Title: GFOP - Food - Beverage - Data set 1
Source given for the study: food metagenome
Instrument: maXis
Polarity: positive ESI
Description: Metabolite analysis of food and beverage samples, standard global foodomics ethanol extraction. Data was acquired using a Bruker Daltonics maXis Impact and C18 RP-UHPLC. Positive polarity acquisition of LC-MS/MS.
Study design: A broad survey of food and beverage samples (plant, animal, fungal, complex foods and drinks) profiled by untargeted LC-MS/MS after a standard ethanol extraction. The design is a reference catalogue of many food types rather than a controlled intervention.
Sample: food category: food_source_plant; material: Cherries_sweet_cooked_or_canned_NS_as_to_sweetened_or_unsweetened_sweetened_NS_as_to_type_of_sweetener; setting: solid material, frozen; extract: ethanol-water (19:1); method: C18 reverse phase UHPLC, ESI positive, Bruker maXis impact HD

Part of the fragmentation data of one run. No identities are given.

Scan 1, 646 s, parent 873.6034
115.0780 2
117.0907 6
133.1022 2
186.1246 6
205.0681 2
365.1004 7
389.2508 3
447.2987 4
505.3365 5
563.3800 5
597.4862 3
613.4896 2
621.4153 3
679.4612 5
737.4973 2
795.5456 2
853.5823 3
873.6002 100

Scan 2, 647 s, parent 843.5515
337.1049 3
475.2900 3
533.3318 5
591.3716 5
649.4109 5
765.4959 5
820.5570 3
821.0477 4
841.5812 4
841.6649 5
843.5542 100

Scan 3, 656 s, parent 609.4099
203.0547 8
205.0692 5
327.3392 4
389.2454 5
505.3251 4
607.4083 4
609.4130 100

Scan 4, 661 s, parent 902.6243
186.1227 5
233.1738 3
389.2543 4
563.3744 3
621.4337 3
679.4641 4
899.7607 3
902.6195 100

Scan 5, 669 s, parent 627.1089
365.1035 8
380.2437 9
389.2475 21
447.2949 18
448.2907 12
467.8114 9
505.3220 7
525.3465 7
542.0117 10
554.8718 7
563.3757 12
564.3778 9
621.4180 12
624.0397 100
624.3744 12
625.0418 20
625.3956 9

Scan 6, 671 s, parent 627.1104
117.0956 11
175.1337 9
255.1570 9
283.0925 9
351.2246 7
351.7229 9
365.1030 14
380.2478 20
389.2546 13
409.2632 12
438.8030 14
447.2923 15
467.3089 12
496.3311 12
505.3290 13
525.3514 8
541.9929 11
621.4133 19
622.4242 8
623.0339 12
624.0353 100
624.3858 9
625.0341 18
625.2923 9

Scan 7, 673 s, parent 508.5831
203.0543 8
254.2502 6
282.2833 13
283.2820 5
506.5341 5
508.5825 100

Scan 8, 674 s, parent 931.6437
87.0464 4
99.0807 2
115.0768 3
117.0913 3
157.1265 3
175.1317 3
186.1236 3
200.1234 2
365.1086 7
447.3021 2
475.2875 3
476.2951 2
505.3352 3
533.3297 4
563.3726 3
591.3804 5
621.4123 5
679.4711 4
707.4606 5
765.4992 4
795.5487 4
823.5428 3
853.5872 3
928.1453 3
928.6387 6
929.1490 3
929.6710 2
931.6333 100

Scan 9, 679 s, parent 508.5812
203.0575 5
508.5803 100

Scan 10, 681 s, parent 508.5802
203.0541 8
506.5683 8
508.5822 100

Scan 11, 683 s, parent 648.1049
117.0921 3
203.0479 2
337.1069 16
371.2409 4
380.2479 3
380.7450 3
389.2445 6
409.2659 5
438.2882 4
447.2951 3
467.3087 3
505.3377 2
563.3696 4
645.5473 3
646.5288 3
648.1047 100

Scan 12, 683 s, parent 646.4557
117.0923 27
157.1039 33
337.1066 100
365.1055 33
371.2319 22
380.2528 24
389.2484 31
438.2894 48
447.2952 24
496.3191 22
505.3292 22
554.3663 23
563.3801 30

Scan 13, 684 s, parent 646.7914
186.1263 17
215.1469 19
264.2689 19
337.1059 100
365.1017 21
371.2510 21
380.2447 28
409.2644 19
438.2842 41
438.7917 21
447.2929 42
448.3051 27
467.3090 32
496.3440 19
505.3305 24
563.3801 25
568.3669 21
621.4119 20

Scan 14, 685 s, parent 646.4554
87.0453 20
175.1338 24
186.1221 21
313.1957 22
337.1089 100
365.1071 25
380.2478 43
381.2490 20
389.2501 29
409.2715 43
409.7701 20
438.2857 25
438.7918 32
447.3006 44
467.3089 34
467.8093 20
496.3435 38
503.3167 19
505.3396 24
563.3730 29
621.4138 50

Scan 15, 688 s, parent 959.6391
117.0925 5
157.1250 3
200.1248 3
365.1079 3
533.3328 3
563.3766 3
591.3677 4
592.3746 3
621.4210 4
649.4103 5
707.4673 7
708.4532 3
737.5009 3
765.4977 6
823.5410 5
853.5757 3
881.5848 5
882.5974 3
939.6298 3
957.6577 6
959.6361 100

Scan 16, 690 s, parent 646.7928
117.0906 17
264.2704 16
337.1044 100
365.1082 17
371.2445 16
389.2548 14
438.2867 22
438.7877 16
447.2969 25
525.3517 16
563.3792 28
621.4205 25
632.4266 24
643.5071 15

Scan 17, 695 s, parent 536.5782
203.0518 9
280.2636 3
282.2793 3
284.2979 4
365.1133 3
366.1130 4
381.8057 3
426.8030 3
536.5796 100

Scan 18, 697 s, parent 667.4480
175.1376 3
365.0985 3
409.2695 3
438.2827 4
447.2917 3
468.3112 3
481.8062 3
496.3326 3
505.3590 3
591.3823 4
667.4526 100

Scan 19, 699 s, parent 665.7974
87.0454 53
117.0944 36
175.1329 40
371.2442 38
380.2434 59
394.2376 44
409.2642 100
417.2482 48
438.2908 66
447.2934 84
452.2885 51
467.3075 66
475.2852 53
481.3051 43
505.3347 66
533.3262 41
563.3774 57
568.3689 36
591.3621 51
621.4241 48
649.4190 36
651.4247 64
651.7634 59
663.4854 42

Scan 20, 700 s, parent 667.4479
87.0454 2
117.0898 2
311.2975 2
336.6982 1
342.2154 2
365.1055 3
371.2314 1
381.2513 1
389.2575 2
408.2431 1
409.2698 3
438.2835 2
447.2888 3
452.2889 2
467.3030 3
475.2956 2
496.3362 1
505.3264 1
525.3475 1
533.3292 2
554.8779 2
563.3739 2
564.3818 2
621.4224 2
649.3947 1
651.4271 3
651.7714 6
667.4508 100

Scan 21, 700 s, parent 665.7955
331.2148 57
342.2188 56
365.1045 94
380.2430 66
389.2484 94
409.2688 79
417.2518 79
423.2392 55
438.2965 68
438.7906 66
447.2929 79
448.3003 70
467.8113 65
481.3068 59
505.3404 100
591.3594 59
621.4218 79
622.0277 57
649.4069 62
663.4714 98

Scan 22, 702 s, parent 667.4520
117.0928 2
157.1238 2
175.1325 2
200.1200 2
313.2032 2
351.2278 2
365.1039 2
380.2409 3
389.2526 5
394.2331 2
409.2686 4
423.2588 2
438.2891 3
438.7927 2
447.2922 4
448.3040 2
467.3042 2
467.8091 2
496.3318 2
505.3380 2
510.3312 2
510.8218 2
563.3724 3
583.3972 2
621.4199 4
651.4471 2
665.5341 2
667.4502 100

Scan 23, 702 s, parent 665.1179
175.1340 42
313.1992 56
331.2115 50
365.1037 61
365.2223 68
380.2467 64
389.2471 47
409.2655 99
409.7650 54
438.2902 90
447.2945 100
452.2832 86
467.3172 93
496.3282 90
505.3381 94
516.8530 43
563.3856 41
591.3708 42
621.4099 70
651.7727 61

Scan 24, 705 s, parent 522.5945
254.2818 2
270.3149 3
520.5850 11
522.5967 100

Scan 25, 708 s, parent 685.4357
685.4359 100

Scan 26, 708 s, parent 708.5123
439.2038 10
495.2660 59
496.2691 20
551.3295 93
552.3326 34
553.3378 6
607.3916 100
608.3931 44
609.3976 8
663.4531 88
664.4579 46
665.4569 8

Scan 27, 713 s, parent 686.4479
359.2061 2
365.1075 3
394.2405 3
417.2466 5
423.2695 6
452.2867 3
467.3060 4
481.3047 3
481.8190 3
510.3266 4
533.3292 2
539.3464 4
596.8893 2
649.4049 3
670.7784 5
671.1158 6
671.4467 3
671.7800 3
686.4463 100

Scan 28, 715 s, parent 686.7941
233.1727 4
380.2436 4
385.2480 3
423.2674 3
467.3101 3
475.2894 3
481.3143 5
496.3368 3
505.3348 3
525.8530 2
539.3549 3
563.3506 2
649.4035 3
670.7777 6
671.1120 6
679.4573 4
684.4490 3
686.7940 100

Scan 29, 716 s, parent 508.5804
203.0522 3
256.2647 5
257.2634 2
270.3172 2
284.2935 3
506.5675 5
508.5761 100

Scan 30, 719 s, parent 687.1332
380.2408 2
389.2515 3
409.2667 6
447.2947 3
467.3147 2
467.8037 2
476.2974 2
496.3306 3
505.3398 3
525.3495 2
525.8456 2
533.3303 3
554.8719 2
621.4186 4
679.4572 2
684.4507 2
685.4375 32
687.1355 100

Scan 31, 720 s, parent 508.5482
203.0485 2
256.2632 6
257.2639 1
284.2935 3
505.3248 2
506.5729 2
508.5482 100

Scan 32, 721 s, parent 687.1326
215.1509 2
313.1976 2
351.2260 3
380.2447 4
389.2574 2
409.2578 2
409.7712 3
438.2912 5
447.2907 3
467.2944 4
496.3322 2
505.3284 3
525.3405 2
621.4131 3
679.4587 3
685.4346 30
687.1356 100

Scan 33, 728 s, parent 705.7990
365.1264 11
394.2458 4
417.2474 4
423.2639 8
447.3581 9
452.2879 6
476.2928 4
510.3286 4
533.3308 6
551.3238 4
641.5086 8
649.4023 4
690.4600 11
703.5443 10
703.5873 7
705.7990 100

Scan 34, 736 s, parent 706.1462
365.1330 5
409.2640 4
438.2873 4
447.3623 14
448.3611 7
467.3014 3
505.3330 4
563.3777 3
607.3929 6
703.5375 5
703.5943 16
704.6021 13
706.1464 100

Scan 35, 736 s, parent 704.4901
365.1043 55
409.2647 31
438.2855 43
447.3610 100
448.3652 74
525.3486 30
607.3888 38
690.4597 32
701.5208 36

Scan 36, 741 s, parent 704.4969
331.2059 38
342.2230 30
351.2269 31
365.1364 100
409.2655 48
438.2900 40
447.2917 30
447.3758 50
467.3073 43
525.3543 49

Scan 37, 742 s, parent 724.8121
417.2432 7
423.2741 6
465.3746 7
475.2907 10
510.3366 6
601.5186 7
602.5199 8
625.5153 7
649.4089 10
685.4377 24
686.4473 11
709.8185 11
710.4799 6
721.4871 11
721.6277 8
724.8112 100

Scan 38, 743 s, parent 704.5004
331.2105 38
337.1064 54
365.1085 100
380.2444 45
389.2498 43
496.3225 54
563.3762 36
679.4601 50

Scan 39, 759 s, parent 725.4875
447.2915 6
621.4402 7
685.4332 13
722.4747 6
725.4965 100

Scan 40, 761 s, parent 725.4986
380.2407 6
409.7634 5
438.2874 5
685.4410 23
686.4318 14
723.4892 6
725.4916 100

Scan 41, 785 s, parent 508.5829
506.5426 2
506.5744 4
508.5821 100

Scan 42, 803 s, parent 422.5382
112.9931 14
131.0007 35
149.0118 100
167.0237 44
300.9136 14
393.9717 20

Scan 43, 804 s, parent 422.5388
100.9900 10
131.0023 74
149.0122 100
167.0252 38
393.9725 12
413.9780 11
